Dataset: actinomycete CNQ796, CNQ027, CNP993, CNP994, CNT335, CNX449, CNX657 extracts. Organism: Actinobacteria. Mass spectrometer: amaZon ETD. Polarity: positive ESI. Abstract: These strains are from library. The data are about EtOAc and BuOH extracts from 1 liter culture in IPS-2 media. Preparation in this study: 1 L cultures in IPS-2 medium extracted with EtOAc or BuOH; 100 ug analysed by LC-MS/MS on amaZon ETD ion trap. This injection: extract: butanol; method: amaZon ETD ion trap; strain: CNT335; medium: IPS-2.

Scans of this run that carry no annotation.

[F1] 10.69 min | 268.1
strong (>30%): 252.2 251.3 250.3 249.2 136.4
medium (5-30%): 250.7 249.5 245.2 239.1 227.2 226.6 219.5 211.3 199.0 191.4 185.2 152.3 109.6

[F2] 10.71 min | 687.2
strong (>30%): 671.1 667.6 662.1 658.6 652.8 652.0 650.6 649.9 648.8 637.4 632.7 628.4 566.0 557.2 532.8 525.4 319.9 241.3

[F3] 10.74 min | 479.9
strong (>30%): 468.4 466.2 464.2 462.9 462.2 461.2 460.2 413.3 366.2 348.1
medium (5-30%): 465.8 448.1 443.8 436.9 425.1 388.1 320.9 231.1

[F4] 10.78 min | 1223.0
strong (>30%): 1223.2 1222.9 1040.1
medium (5-30%): 878.1
weak (<5%): 1041.1 1040.4 879.1 716.1

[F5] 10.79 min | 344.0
strong (>30%): 327.2 325.2 227.2 213.3 185.4
medium (5-30%): 334.5 326.2 324.1 321.1 317.1 305.1 297.2 282.3 214.2 213.6 211.2 199.4 185.6

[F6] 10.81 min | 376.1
strong (>30%): 261.2 233.3
medium (5-30%): 359.1 358.2 357.2 345.2 343.1 341.1 331.1 326.8 322.3 315.2 293.3 271.3 262.2 243.2 227.2 205.3

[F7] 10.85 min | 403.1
strong (>30%): 393.7 388.2 387.1 386.0 385.1 384.0 358.1 347.2 319.3 288.2 286.2 271.2 270.3
medium (5-30%): 383.3 344.9 242.1 219.3 208.3

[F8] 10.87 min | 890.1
strong (>30%): 852.9 850.5 849.8 830.3 786.6 700.3 431.1 430.3 429.0 360.1 359.0 356.0 355.0
medium (5-30%): 853.4 810.0 429.3 357.1 285.0

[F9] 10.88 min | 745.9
strong (>30%): 732.6 731.7 729.6 725.6 709.4 708.0 677.6 663.5 662.6 593.3 580.4 509.1 504.1 432.1 425.2 268.8 255.0 233.4

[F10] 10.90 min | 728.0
strong (>30%): 717.3 709.7 699.1 697.8 691.8 674.7 673.8 637.8 603.8 600.4 590.3 587.6 583.5 570.6 482.0 470.9 462.1 257.0

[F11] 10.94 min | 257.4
strong (>30%): 247.2 241.2 240.2 239.1 238.4 238.2 213.1 185.1 127.5
medium (5-30%): 236.0 235.1 228.2 225.8 211.1 190.1 180.0 173.3 103.7

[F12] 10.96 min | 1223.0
strong (>30%): 1223.0
medium (5-30%): 1223.3 1040.1 878.0
weak (<5%): 716.1
